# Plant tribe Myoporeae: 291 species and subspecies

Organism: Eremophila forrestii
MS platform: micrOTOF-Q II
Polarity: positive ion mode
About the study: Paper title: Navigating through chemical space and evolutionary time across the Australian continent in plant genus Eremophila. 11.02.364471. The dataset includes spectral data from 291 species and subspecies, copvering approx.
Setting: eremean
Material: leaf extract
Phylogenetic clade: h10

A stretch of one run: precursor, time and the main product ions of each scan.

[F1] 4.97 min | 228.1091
67.054 55
69.033 92
91.055 371
93.070 120
95.047 226
96.055 67
97.028 999
97.064 408
98.031 60
99.043 182
105.070 102
109.099 370
110.103 55
111.043 57
117.068 73
119.085 672
121.100 99
131.086 63
133.065 50
137.096 107
138.098 51
147.080 963
148.084 96
165.089 300
175.076 554
176.081 79
193.085 482
194.087 84

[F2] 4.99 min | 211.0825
67.054 110
69.033 167
79.054 73
81.069 53
91.054 691
92.058 113
93.069 144
95.048 128
95.087 105
96.055 108
97.029 999
97.060 185
98.031 73
99.040 48
105.070 395
109.100 221
110.101 47
111.042 49
117.069 124
119.086 803
120.092 76
129.071 45
137.095 69
147.080 599
148.084 144
165.094 86
175.075 193
193.082 59

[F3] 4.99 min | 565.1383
325.068 224
337.068 176
355.083 168
379.082 422
391.077 250
397.089 449
409.088 867
410.089 234
415.100 240
427.102 999
428.103 349
439.102 188
445.111 552
451.098 298
457.111 523
469.112 459
470.109 193
475.112 243
481.116 395
493.114 390
499.126 386
500.119 207
511.127 860
512.117 252
529.135 860
530.135 344
547.144 605
548.140 206

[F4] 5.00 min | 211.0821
67.054 73
69.033 200
79.055 108
91.055 585
92.057 75
93.069 139
95.049 107
95.085 85
96.057 50
97.029 999
97.065 250
98.033 95
99.043 92
105.069 188
107.047 41
109.067 64
109.102 198
116.064 53
117.071 106
119.085 843
120.089 143
129.069 61
131.083 51
147.079 730
148.082 108
165.085 52
175.077 135
193.086 51

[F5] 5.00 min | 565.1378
325.071 121
337.064 123
379.078 409
391.082 150
397.089 310
409.092 684
410.089 150
415.102 168
427.102 999
428.105 214
439.103 105
445.117 439
446.121 106
451.104 187
457.106 332
458.119 125
469.112 385
475.109 213
481.116 346
493.109 243
499.122 288
500.127 116
511.121 795
512.129 208
529.135 699
530.139 264
547.143 550
548.145 182

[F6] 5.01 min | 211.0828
67.054 119
69.036 81
79.054 43
81.068 49
91.054 529
92.058 76
93.068 116
95.048 127
95.086 66
96.054 69
97.028 999
97.064 156
98.031 60
99.046 51
105.070 258
106.073 61
109.065 59
109.103 184
116.061 50
117.068 67
119.086 659
120.091 65
129.070 50
133.069 45
147.079 556
148.086 44
165.094 40
175.075 157

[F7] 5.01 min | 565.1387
325.070 127
355.077 153
379.078 331
391.089 153
397.092 242
409.093 822
410.093 171
415.101 150
427.100 999
428.105 267
439.107 158
445.110 370
446.119 109
451.100 182
457.110 400
469.111 343
470.118 112
475.109 170
481.108 305
493.109 266
499.119 300
500.123 168
511.122 671
512.129 238
529.133 821
530.141 234
547.142 548
548.140 190

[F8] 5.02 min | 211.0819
67.054 65
69.032 163
79.055 36
91.054 534
92.057 114
93.070 73
95.049 132
95.084 95
96.055 102
97.028 999
97.063 237
98.031 92
99.041 42
103.056 48
104.066 38
105.070 218
109.101 294
116.064 56
117.069 122
119.084 701
120.089 56
129.068 59
131.080 41
147.079 496
148.088 54
165.088 43
175.074 162
193.083 41

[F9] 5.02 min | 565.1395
325.066 153
337.067 109
355.080 117
379.082 286
391.083 136
397.087 188
409.091 582
410.098 150
415.097 130
427.101 999
428.106 200
433.089 79
439.109 130
445.111 349
451.100 107
457.113 251
469.111 268
475.121 130
481.111 237
493.108 236
499.125 248
500.120 103
511.129 456
512.118 191
529.132 539
530.129 196
547.144 395
548.142 128

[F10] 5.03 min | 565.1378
325.068 120
337.066 129
355.082 125
379.081 364
380.087 142
391.078 165
397.091 197
409.091 775
410.096 198
415.099 103
427.101 999
428.101 223
439.105 139
445.112 267
451.103 160
457.110 285
469.111 221
475.116 162
481.110 318
493.109 195
499.120 347
500.125 115
511.121 526
512.126 209
529.135 662
530.145 216
547.144 450
548.140 169

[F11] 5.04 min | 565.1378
207.065 127
325.070 235
355.083 117
379.086 374
391.078 210
397.089 270
409.094 999
410.091 159
415.094 137
421.087 115
427.103 846
428.107 305
439.099 177
445.108 324
446.110 124
457.109 222
469.107 251
475.116 161
481.113 321
482.120 153
493.107 175
499.120 428
511.120 880
512.133 205
529.137 673
530.134 235
547.146 440
548.147 134

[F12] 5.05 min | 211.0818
67.054 60
68.059 29
69.035 50
79.054 89
81.068 37
91.054 537
92.057 34
93.070 82
95.048 114
95.083 79
97.028 999
97.064 195
98.034 42
99.042 54
103.054 30
105.071 141
109.102 132
117.070 76
119.087 574
120.088 58
123.080 26
129.070 54
132.057 42
147.079 632
148.085 66
165.094 35
175.073 145
193.094 29

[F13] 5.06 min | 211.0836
67.052 44
69.033 157
79.054 64
91.054 485
92.057 93
93.068 98
95.048 68
95.085 86
96.058 41
97.028 999
97.063 139
98.030 55
99.039 38
104.059 47
105.070 194
107.051 34
109.103 128
117.070 49
119.086 601
120.088 47
129.071 50
132.059 35
133.075 32
147.081 366
148.079 72
165.093 51
175.075 112
193.088 40

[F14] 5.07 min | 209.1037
67.052 60
69.031 177
79.054 75
91.054 716
92.055 47
93.069 98
95.050 143
95.085 88
96.053 92
97.028 999
97.063 158
103.053 72
105.071 310
107.049 50
107.085 48
109.103 140
117.070 119
119.049 53
119.085 744
121.062 47
121.101 82
129.073 53
131.081 65
137.096 73
145.102 53
147.081 553
175.076 155
193.089 43

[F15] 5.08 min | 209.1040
67.057 92
69.032 153
69.075 56
77.040 46
79.054 78
91.054 635
93.071 87
95.049 223
95.084 64
96.059 74
97.029 999
97.064 254
99.044 81
103.051 79
105.069 273
109.102 188
111.040 50
117.067 90
119.084 775
121.101 104
129.068 48
130.077 78
131.084 88
135.114 61
145.102 99
147.080 620
165.098 51
175.074 153

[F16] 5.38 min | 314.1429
85.027 96
93.069 96
97.028 119
121.067 171
121.101 85
125.058 184
135.085 97
137.063 148
145.063 98
147.079 91
149.071 134
159.079 173
159.109 102
167.071 251
169.105 129
177.085 116
187.110 228
195.100 84
197.097 324
198.096 117
215.106 378
216.106 92
225.086 196
233.123 89
243.101 999
243.157 119
244.107 281
261.116 177

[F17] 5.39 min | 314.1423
81.033 84
93.075 103
97.027 296
107.048 103
107.084 88
121.064 170
125.063 136
131.087 109
133.104 84
135.075 107
137.061 97
147.078 116
149.062 224
159.082 201
159.117 103
167.074 352
169.100 193
170.106 107
171.114 132
177.090 126
187.111 114
197.099 354
215.110 365
225.090 153
243.102 999
244.105 248
261.116 150
262.114 118

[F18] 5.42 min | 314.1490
69.031 133
81.032 80
93.074 66
95.085 108
97.028 186
121.063 124
125.058 131
134.072 88
137.061 105
143.090 100
145.068 69
149.059 137
159.078 142
160.103 70
167.071 221
169.098 194
179.077 84
187.110 161
197.100 128
199.114 89
215.107 316
216.109 150
225.093 145
226.100 63
233.124 76
243.104 999
244.102 204
261.106 199

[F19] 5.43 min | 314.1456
93.067 68
97.026 100
119.085 78
121.065 118
125.060 80
129.072 67
131.088 157
137.059 73
143.082 76
149.100 77
155.081 93
159.083 71
167.069 149
169.103 132
177.092 101
187.109 134
195.098 103
197.098 372
199.075 67
199.111 79
201.099 67
213.090 73
215.107 331
225.087 200
233.117 79
243.102 999
244.106 211
261.113 184

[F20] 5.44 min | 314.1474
79.052 80
81.032 156
85.064 110
97.028 158
97.062 76
121.064 128
125.058 221
132.085 74
135.077 80
137.057 82
145.065 84
149.059 100
149.094 140
159.078 144
167.070 430
169.102 181
177.097 155
187.113 218
195.099 88
197.090 343
198.101 135
199.103 101
215.108 311
225.093 165
233.119 189
243.102 999
244.106 203
261.114 179

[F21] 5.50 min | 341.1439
65.039 42
67.054 102
75.044 33
79.053 46
81.070 128
83.049 164
93.034 107
93.070 163
95.051 53
95.085 85
111.045 999
112.044 42
121.030 150
121.101 432
122.105 43
123.119 40
125.061 180
132.090 51
139.040 989
139.115 79
140.044 60
149.095 298
157.051 74
167.106 485
168.108 45
177.048 47
177.089 40
195.098 32

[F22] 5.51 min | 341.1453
67.053 190
79.054 97
81.070 130
83.049 123
93.032 97
93.069 220
95.050 89
95.086 106
96.085 30
111.044 999
112.045 50
121.032 43
121.102 355
123.119 41
125.059 226
126.067 30
128.068 41
139.038 939
139.110 131
140.041 87
149.097 331
150.108 34
157.050 125
159.082 38
167.107 389
168.108 65
195.097 37
304.156 37

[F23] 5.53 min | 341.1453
67.054 177
79.055 44
81.070 189
83.050 127
85.060 29
93.032 108
93.070 120
95.050 144
95.085 170
96.086 29
107.087 30
111.044 980
112.049 105
121.030 57
121.101 558
122.106 56
125.061 197
131.087 34
139.039 999
139.124 45
140.042 68
149.098 355
150.096 85
157.050 105
167.107 539
168.112 40
177.090 49
195.100 43

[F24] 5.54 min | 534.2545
70.066 999
71.069 94
149.094 73
166.071 78
177.050 92
206.046 239
245.037 54
272.175 53
311.164 64
327.111 62
516.193 141
517.269 53

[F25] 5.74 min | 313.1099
85.064 70
91.056 75
97.029 207
105.072 69
121.063 111
125.062 69
131.084 102
137.060 66
147.076 67
149.060 101
149.099 91
159.075 66
167.071 295
169.100 193
177.087 159
178.089 61
187.115 63
195.101 93
197.096 225
199.109 70
201.096 70
215.105 533
216.109 68
225.089 176
233.131 93
243.100 999
244.106 100
261.109 186

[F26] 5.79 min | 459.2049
93.069 92
97.028 135
121.097 55
145.054 54
149.098 999
150.096 173
150.135 50
152.063 49
167.107 201
231.064 53
293.136 161
294.153 63
303.182 62
311.149 354

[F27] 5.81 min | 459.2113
93.068 86
101.059 43
111.041 61
113.063 81
137.061 42
149.097 999
150.100 169
167.107 152
259.189 39
293.137 101
293.248 67
311.149 157

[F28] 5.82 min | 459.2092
79.052 45
85.028 49
95.083 73
97.029 48
121.101 124
127.038 71
149.095 999
150.101 99
150.144 70
167.109 155
168.110 47
293.149 111
311.150 247
311.209 55
312.150 39
424.218 39

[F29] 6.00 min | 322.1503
69.036 23
85.028 43
85.065 40
97.028 81
99.044 22
117.033 24
126.053 105
128.070 26
131.083 55
133.113 18
135.044 84
145.026 59
149.093 79
152.071 45
159.082 88
163.038 999
177.089 103
178.099 19
181.048 27
195.101 47
199.113 21
206.121 18
207.121 19
210.112 19
258.147 58
268.132 22
286.142 37
304.152 32

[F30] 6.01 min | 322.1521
85.064 42
97.028 106
99.045 28
105.070 51
117.032 43
126.053 79
128.067 43
129.094 31
131.088 91
135.046 75
145.031 71
149.096 71
152.071 89
159.081 125
160.082 39
163.039 999
165.078 26
171.112 38
177.089 209
178.093 42
181.050 26
190.116 33
195.099 68
197.094 33
199.112 27
258.155 38
286.153 30
304.161 64

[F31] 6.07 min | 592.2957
70.065 52
71.047 36
85.029 77
129.057 60
145.048 47
264.157 64
278.145 47
287.053 999
287.226 43
288.065 38
449.136 42

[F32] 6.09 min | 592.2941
70.065 85
71.048 45
85.028 95
87.044 31
127.037 25
128.070 32
129.057 128
145.046 36
147.066 54
264.169 37
278.130 51
287.057 999
449.119 71

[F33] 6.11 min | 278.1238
79.052 318
82.028 999
85.065 223
97.028 323
97.066 135
105.068 169
107.084 163
108.044 162
131.087 769
133.098 210
135.077 191
148.075 222
149.097 347
159.079 818
160.090 559
161.094 151
169.096 191
171.117 194
177.092 643
181.099 141
186.134 132
196.096 138
197.091 287
199.111 209
214.121 337
224.106 141
242.115 234
260.130 155

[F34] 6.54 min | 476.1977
69.036 84
73.028 268
85.027 229
87.042 51
97.030 223
115.040 295
116.043 58
124.052 52
127.038 118
133.052 186
134.054 52
137.059 66
144.070 47
145.055 225
163.060 61
165.090 536
166.094 43
317.066 999
397.149 51

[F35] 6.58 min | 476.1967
69.032 39
73.028 155
85.027 276
91.040 44
97.028 130
99.042 43
115.040 210
116.041 21
123.048 23
127.037 140
128.044 40
133.049 211
144.068 22
145.049 178
150.074 25
162.078 21
163.052 23
165.090 288
177.089 25
180.088 25
201.092 22
241.065 26
241.099 24
317.064 999

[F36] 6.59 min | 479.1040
69.037 13
71.048 13
73.027 12
85.028 107
87.043 13
91.038 11
97.029 38
115.038 13
127.037 27
133.047 18
145.049 49
149.095 12
163.033 16
163.077 16
165.091 25
267.077 11
302.039 13
317.065 999
318.070 165
319.074 24
331.168 11

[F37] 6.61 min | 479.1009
69.034 16
73.028 30
81.037 11
85.027 100
91.039 23
97.028 46
99.045 18
109.025 13
115.039 24
116.054 12
127.039 36
128.043 10
133.055 18
145.050 55
163.133 12
165.091 10
181.051 13
198.012 13
277.081 10
317.066 999
317.245 10
318.069 178
319.071 15
319.122 14

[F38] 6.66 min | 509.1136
73.030 11
85.027 108
86.034 12
97.027 35
115.037 15
127.039 43
133.070 10
145.047 45
149.119 10
167.117 14
196.117 10
290.107 13
332.052 16
333.046 12
346.964 10
347.074 999
348.078 183
349.079 16

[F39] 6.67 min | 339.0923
97.039 62
99.050 69
109.046 53
117.047 53
133.071 73
145.030 282
149.058 80
149.083 74
151.083 57
177.054 999
178.055 165

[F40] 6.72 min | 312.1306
91.052 186
93.072 71
95.049 123
97.028 288
109.099 227
111.008 73
119.085 285
121.106 94
133.085 80
137.055 87
137.097 77
147.081 350
161.059 96
165.092 267
167.068 343
175.076 132
179.068 84
181.046 143
185.100 243
193.087 195
197.096 104
203.102 139
213.087 241
231.103 130
241.085 307
259.094 999
260.098 202
277.105 443

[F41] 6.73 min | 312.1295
91.052 190
93.069 110
95.048 76
97.027 355
105.070 75
109.100 124
111.006 117
119.085 461
125.058 76
137.060 78
147.081 202
165.091 349
166.092 93
167.070 225
175.075 344
176.082 85
181.047 117
185.095 168
193.087 152
195.079 166
203.106 117
213.090 398
231.098 191
241.086 374
242.085 97
259.097 999
260.099 125
277.109 448

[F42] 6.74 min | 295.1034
91.054 469
93.070 155
95.049 138
95.086 157
97.028 999
105.070 220
109.065 107
109.102 315
111.007 169
119.086 526
121.065 116
129.071 108
133.066 133
137.060 134
147.082 590
157.099 164
165.092 186
167.073 126
175.074 354
185.096 459
193.085 125
195.080 163
203.107 237
213.091 430
231.104 180
241.090 199
242.087 114
259.096 654

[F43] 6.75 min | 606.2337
167.071 16
259.069 11
277.106 999
278.110 119
293.100 31
294.111 11
295.117 532
296.121 81
296.219 11
297.129 15
311.175 18
312.144 559
313.150 81
314.152 14
463.121 10

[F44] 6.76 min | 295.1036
91.053 562
93.069 187
95.048 124
95.084 170
97.028 999
105.070 265
109.101 439
111.008 262
119.085 624
121.066 132
133.064 168
137.059 153
137.095 146
147.081 839
148.084 118
157.099 183
165.094 294
167.079 156
175.076 445
185.096 409
193.086 147
195.081 240
197.094 158
203.108 202
213.093 634
231.103 252
241.084 393
259.097 775

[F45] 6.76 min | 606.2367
95.106 11
149.094 12
166.087 10
181.057 18
241.099 10
259.092 12
277.106 999
278.110 199
279.108 18
293.100 60
295.117 577
296.118 101
297.124 14
301.061 27
311.116 14
311.334 11
312.144 589
313.147 106
314.150 16
463.115 18

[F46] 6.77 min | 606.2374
167.066 11
207.069 11
259.101 23
277.105 999
278.110 142
279.109 21
293.101 63
294.111 22
295.117 602
296.125 99
301.086 15
312.144 577
313.148 113
314.158 21
463.118 18

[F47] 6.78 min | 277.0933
69.033 126
91.055 525
93.070 185
95.012 304
95.048 209
95.084 170
97.028 810
105.070 408
109.101 456
111.009 441
119.085 764
121.104 127
129.068 135
133.065 180
137.094 117
147.080 999
148.085 121
157.102 130
167.082 131
175.075 395
185.095 365
193.085 134
195.081 195
203.106 154
213.094 343
231.098 181
241.082 126
259.096 369

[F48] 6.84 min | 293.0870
91.054 408
93.070 173
95.049 198
95.083 205
97.028 999
105.067 245
109.063 142
109.102 291
111.007 214
119.085 567
121.065 157
121.100 147
133.065 107
137.095 102
147.082 737
157.102 217
165.090 284
167.074 135
175.076 567
181.049 246
185.096 518
193.084 133
195.081 109
203.105 164
213.090 477
231.108 173
241.088 226
259.096 657

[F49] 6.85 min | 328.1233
93.069 99
97.031 124
98.029 72
109.021 64
121.096 116
139.106 55
149.094 167
181.049 999
182.054 125
229.095 128
247.099 69
257.077 130
275.086 88
293.110 190

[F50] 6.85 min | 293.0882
69.034 157
91.055 514
93.071 244
95.048 165
97.028 947
105.068 198
109.101 389
111.007 154
111.042 183
119.084 694
131.084 160
133.066 198
137.061 144
137.095 166
147.080 999
157.096 250
161.061 146
165.089 236
175.074 413
181.049 334
185.096 419
193.087 192
195.079 187
203.111 141
213.092 646
231.101 217
241.086 344
259.095 777

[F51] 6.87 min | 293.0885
69.034 129
81.068 147
91.053 305
93.066 164
95.049 168
97.028 999
105.069 211
109.063 117
109.102 267
111.009 123
119.086 599
121.101 115
137.058 136
137.092 127
147.081 939
157.100 133
165.088 221
167.074 190
175.074 383
181.049 461
183.082 118
185.096 330
203.107 124
213.092 486
229.093 120
231.100 140
241.088 319
259.098 553
